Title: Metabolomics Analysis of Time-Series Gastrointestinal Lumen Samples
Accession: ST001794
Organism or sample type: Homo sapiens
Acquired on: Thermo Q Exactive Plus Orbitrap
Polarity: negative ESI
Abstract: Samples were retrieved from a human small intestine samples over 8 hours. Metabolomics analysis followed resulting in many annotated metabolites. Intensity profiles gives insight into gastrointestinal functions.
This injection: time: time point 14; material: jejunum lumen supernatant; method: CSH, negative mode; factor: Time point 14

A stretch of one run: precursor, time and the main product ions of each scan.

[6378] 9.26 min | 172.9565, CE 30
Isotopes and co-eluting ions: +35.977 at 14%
#1 76.9684 [22]
#2 154.9458 [1000]
#3 172.9565 [207]

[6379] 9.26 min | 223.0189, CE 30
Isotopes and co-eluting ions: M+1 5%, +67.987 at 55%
#1 99.0046 [51]
#2 141.0154 [1000]
#3 141.0522 [39]

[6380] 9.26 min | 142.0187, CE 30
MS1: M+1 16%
#1 89.1013 [1000]
#2 91.8680 [924]

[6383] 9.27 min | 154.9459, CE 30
#1 72.9915 [113]
#2 73.0278 [17]
#3 154.9459 [1000]

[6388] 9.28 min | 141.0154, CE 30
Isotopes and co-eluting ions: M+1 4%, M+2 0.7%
#1 73.8844 [844]
#2 88.7617 [960]
#3 99.7753 [1000]
#4 110.7949 [926]
#5 125.2363 [861]

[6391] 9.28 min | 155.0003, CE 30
#1 72.9916 [1000]
#2 73.0282 [77]
#3 94.9791 [95]

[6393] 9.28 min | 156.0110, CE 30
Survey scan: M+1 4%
#1 78.9715 [12]
#2 79.9791 [13]
#3 92.0490 [434]
#4 156.0109 [1000]

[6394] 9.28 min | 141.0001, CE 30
#1 71.0932 [595]
#2 76.9499 [656]
#3 77.9679 [762]
#4 86.8955 [621]
#5 90.0475 [638]
#6 91.9020 [556]
#7 102.0320 [660]
#8 108.8955 [656]
#9 114.0906 [718]
#10 139.0898 [1000]

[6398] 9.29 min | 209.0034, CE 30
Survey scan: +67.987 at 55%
#1 76.9683 [51]
#2 126.9998 [1000]
#3 127.0362 [46]
#4 141.0160 [205]
#5 172.9576 [38]
#6 191.0556 [42]

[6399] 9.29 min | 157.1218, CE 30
#1 75.0072 [232]
#2 81.9768 [21]
#3 89.0227 [47]
#4 93.0523 [84]
#5 98.9375 [217]
#6 113.0952 [45]
#7 113.9247 [894]
#8 114.9324 [33]
#9 157.1219 [1000]

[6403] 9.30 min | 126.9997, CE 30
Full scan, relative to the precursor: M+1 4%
#1 90.6494 [736]
#2 111.5101 [1000]

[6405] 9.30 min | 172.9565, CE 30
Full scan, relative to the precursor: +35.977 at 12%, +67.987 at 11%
#1 76.9685 [22]
#2 154.9459 [1000]
#3 172.9566 [199]

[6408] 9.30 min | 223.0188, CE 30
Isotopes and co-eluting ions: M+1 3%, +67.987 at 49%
#1 99.0049 [41]
#2 141.0154 [1000]
#3 141.0521 [42]

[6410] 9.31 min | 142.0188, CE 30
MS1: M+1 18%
#1 71.2067 [911]
#2 99.6999 [942]
#3 102.5146 [1000]

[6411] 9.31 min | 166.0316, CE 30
#1 76.9685 [669]
#2 148.0210 [1000]

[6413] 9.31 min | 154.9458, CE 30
#1 72.9915 [116]
#2 73.0280 [12]
#3 154.9459 [1000]

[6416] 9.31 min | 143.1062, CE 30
#1 90.9709 [150]
#2 110.8841 [145]
#3 111.0398 [151]
#4 143.1064 [1000]

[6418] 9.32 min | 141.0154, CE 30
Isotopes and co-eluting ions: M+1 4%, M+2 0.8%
#1 73.6795 [846]
#2 110.6291 [976]
#3 118.8876 [1000]

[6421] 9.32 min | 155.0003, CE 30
#1 72.9915 [1000]
#2 73.0280 [102]
#3 87.0177 [71]

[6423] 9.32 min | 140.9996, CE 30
#1 84.8990 [970]
#2 88.0128 [1000]
#3 92.9516 [855]

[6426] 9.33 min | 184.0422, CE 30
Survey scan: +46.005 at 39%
#1 71.9678 [9]
#2 76.9684 [61]
#3 78.9845 [8]
#4 90.8604 [8]
#5 94.9787 [33]
#6 108.8592 [8]
#7 122.1248 [7]
#8 166.0315 [82]
#9 182.0268 [15]
#10 184.0422 [1000]

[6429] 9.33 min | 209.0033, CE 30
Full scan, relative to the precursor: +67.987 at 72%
#1 76.9685 [32]
#2 84.9893 [30]
#3 98.0181 [28]
#4 99.0047 [31]
#5 126.9998 [1000]
#6 127.0361 [37]
#7 132.9093 [23]
#8 141.0154 [129]
#9 166.9831 [43]
#10 191.0548 [26]
#11 199.9897 [74]

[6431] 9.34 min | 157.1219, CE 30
#1 75.0070 [190]
#2 89.0228 [84]
#3 92.0861 [17]
#4 93.0526 [64]
#5 96.9746 [20]
#6 98.9376 [224]
#7 113.0957 [35]
#8 113.9247 [835]
#9 157.1220 [1000]

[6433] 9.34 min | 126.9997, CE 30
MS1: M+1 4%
#1 80.9369 [1000]
#2 122.6261 [968]

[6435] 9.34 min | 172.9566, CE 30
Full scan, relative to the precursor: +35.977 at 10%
#1 76.9684 [20]
#2 154.9459 [1000]
#3 172.9565 [215]

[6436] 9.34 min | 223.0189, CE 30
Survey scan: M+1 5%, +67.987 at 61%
#1 99.0047 [46]
#2 141.0154 [1000]
#3 141.0517 [43]

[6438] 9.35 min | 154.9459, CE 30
#1 72.9915 [166]
#2 73.0278 [13]
#3 81.0988 [11]
#4 108.9044 [11]
#5 127.9963 [12]
#6 154.9458 [1000]

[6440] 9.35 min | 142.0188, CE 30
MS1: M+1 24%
#1 80.4474 [1000]

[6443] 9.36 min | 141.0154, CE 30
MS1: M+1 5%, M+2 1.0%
#1 74.7066 [1000]

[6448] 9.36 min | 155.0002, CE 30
#1 72.9915 [1000]
#2 73.0280 [102]
#3 104.9666 [83]

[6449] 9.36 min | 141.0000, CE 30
#1 73.4092 [981]
#2 90.7021 [1000]
#3 125.1066 [895]

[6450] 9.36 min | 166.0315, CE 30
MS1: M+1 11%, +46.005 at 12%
#1 104.8448 [906]
#2 145.2039 [1000]

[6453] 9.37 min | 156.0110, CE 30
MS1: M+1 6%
#1 78.9718 [19]
#2 79.9797 [32]
#3 92.0490 [451]
#4 156.0110 [1000]

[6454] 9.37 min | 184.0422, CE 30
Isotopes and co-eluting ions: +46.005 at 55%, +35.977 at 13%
#1 76.9684 [62]
#2 94.9792 [35]
#3 130.0637 [8]
#4 166.0317 [84]
#5 181.1523 [9]
#6 182.0262 [16]
#7 184.0422 [1000]

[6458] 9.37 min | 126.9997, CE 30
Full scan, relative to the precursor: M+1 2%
#1 78.2881 [907]
#2 82.9881 [841]
#3 92.9044 [874]
#4 103.2001 [1000]

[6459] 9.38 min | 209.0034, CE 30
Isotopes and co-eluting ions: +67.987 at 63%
#1 76.9686 [52]
#2 84.9892 [35]
#3 126.9996 [1000]
#4 127.0365 [31]
#5 141.0151 [218]
#6 166.9824 [39]
#7 191.0567 [28]

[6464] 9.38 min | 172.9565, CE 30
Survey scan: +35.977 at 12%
#1 154.9458 [1000]
#2 172.9566 [202]

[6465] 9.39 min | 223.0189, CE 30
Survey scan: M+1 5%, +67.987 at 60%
#1 99.0049 [44]
#2 141.0154 [1000]
#3 141.0518 [38]

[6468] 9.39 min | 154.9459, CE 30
#1 72.9915 [137]
#2 73.0276 [21]
#3 82.9962 [11]
#4 154.9459 [1000]

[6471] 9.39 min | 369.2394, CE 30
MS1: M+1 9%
#1 103.6667 [870]
#2 157.7556 [958]
#3 204.9654 [851]
#4 273.8588 [1000]
#5 314.7676 [967]

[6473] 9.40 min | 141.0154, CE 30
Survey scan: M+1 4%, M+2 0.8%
#1 79.8724 [1000]
#2 84.9205 [737]
#3 85.9391 [753]
#4 90.0995 [784]
#5 93.0621 [835]
#6 93.0713 [761]
#7 98.0314 [868]
#8 98.0512 [851]
#9 100.1342 [872]
#10 101.8728 [955]
#11 105.1154 [759]
#12 107.1069 [918]
#13 109.9372 [863]
#14 120.9908 [835]

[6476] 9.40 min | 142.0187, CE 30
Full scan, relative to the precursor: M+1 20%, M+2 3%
#1 70.3456 [964]
#2 71.9492 [838]
#3 77.1321 [1000]
#4 78.6578 [906]
#5 99.4564 [954]
#6 107.7119 [823]
#7 121.4407 [858]
#8 123.9949 [867]
#9 125.3678 [934]
#10 131.4597 [983]

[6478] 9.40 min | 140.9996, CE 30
#1 84.8250 [991]
#2 121.2405 [1000]
#3 134.2275 [999]

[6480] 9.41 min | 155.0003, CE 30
#1 72.9916 [1000]
#2 73.0279 [88]
#3 93.3508 [103]
#4 106.4264 [87]

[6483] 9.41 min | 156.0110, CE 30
#1 78.9720 [15]
#2 79.9795 [17]
#3 92.0490 [444]
#4 156.0110 [1000]

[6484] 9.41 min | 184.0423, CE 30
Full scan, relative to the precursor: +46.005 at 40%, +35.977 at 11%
#1 76.9684 [59]
#2 94.9788 [39]
#3 166.0318 [106]
#4 182.0282 [9]
#5 184.0422 [1000]

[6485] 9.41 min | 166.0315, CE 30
#1 83.1278 [912]
#2 103.0925 [958]
#3 125.3962 [879]
#4 148.0207 [1000]

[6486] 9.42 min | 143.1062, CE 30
#1 98.0616 [213]
#2 112.0736 [187]
#3 143.1068 [1000]

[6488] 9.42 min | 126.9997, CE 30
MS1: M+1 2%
#1 79.7460 [1000]
#2 80.4309 [808]
#3 89.5929 [912]
#4 99.7917 [961]

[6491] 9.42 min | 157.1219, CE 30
#1 75.0071 [226]
#2 85.8680 [20]
#3 89.0224 [40]
#4 93.0521 [89]
#5 96.9745 [30]
#6 98.9376 [201]
#7 111.0804 [21]
#8 113.9247 [841]
#9 114.9319 [24]
#10 157.1219 [1000]

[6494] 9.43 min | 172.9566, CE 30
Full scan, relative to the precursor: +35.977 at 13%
#1 76.9683 [21]
#2 154.9458 [1000]
#3 172.9565 [194]

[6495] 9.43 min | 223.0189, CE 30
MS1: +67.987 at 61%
#1 99.0050 [55]
#2 141.0153 [1000]

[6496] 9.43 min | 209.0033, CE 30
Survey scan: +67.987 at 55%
#1 84.9890 [40]
#2 126.9997 [1000]
#3 127.0368 [44]
#4 141.0157 [248]
#5 141.0264 [38]
#6 141.9633 [28]
#7 191.0542 [61]
#8 203.0331 [40]

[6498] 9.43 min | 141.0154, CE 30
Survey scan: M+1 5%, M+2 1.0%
#1 87.3488 [966]
#2 97.7969 [898]
#3 108.1576 [823]
#4 109.7914 [1000]
#5 119.0091 [865]
#6 120.9611 [845]
#7 126.1578 [756]
#8 126.3104 [808]
#9 128.5842 [823]

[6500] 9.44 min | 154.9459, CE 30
#1 72.9915 [142]
#2 73.0278 [24]
#3 85.3120 [11]
#4 101.5686 [12]
#5 154.9459 [1000]

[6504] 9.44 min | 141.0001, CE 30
#1 84.4196 [1000]
#2 97.3912 [992]

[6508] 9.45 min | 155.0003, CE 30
#1 72.9916 [1000]
#2 73.0279 [127]
#3 108.9165 [81]
#4 122.0916 [72]

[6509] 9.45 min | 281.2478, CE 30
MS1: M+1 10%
#1 116.9708 [63]
#2 281.2477 [1000]

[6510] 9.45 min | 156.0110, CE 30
#1 78.9720 [19]
#2 79.9796 [19]
#3 92.0490 [476]
#4 92.8626 [10]
#5 156.0110 [1000]

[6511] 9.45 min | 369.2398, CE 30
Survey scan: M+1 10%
#1 132.4122 [851]
#2 140.4828 [854]
#3 144.9367 [845]
#4 174.5647 [839]
#5 203.0398 [1000]
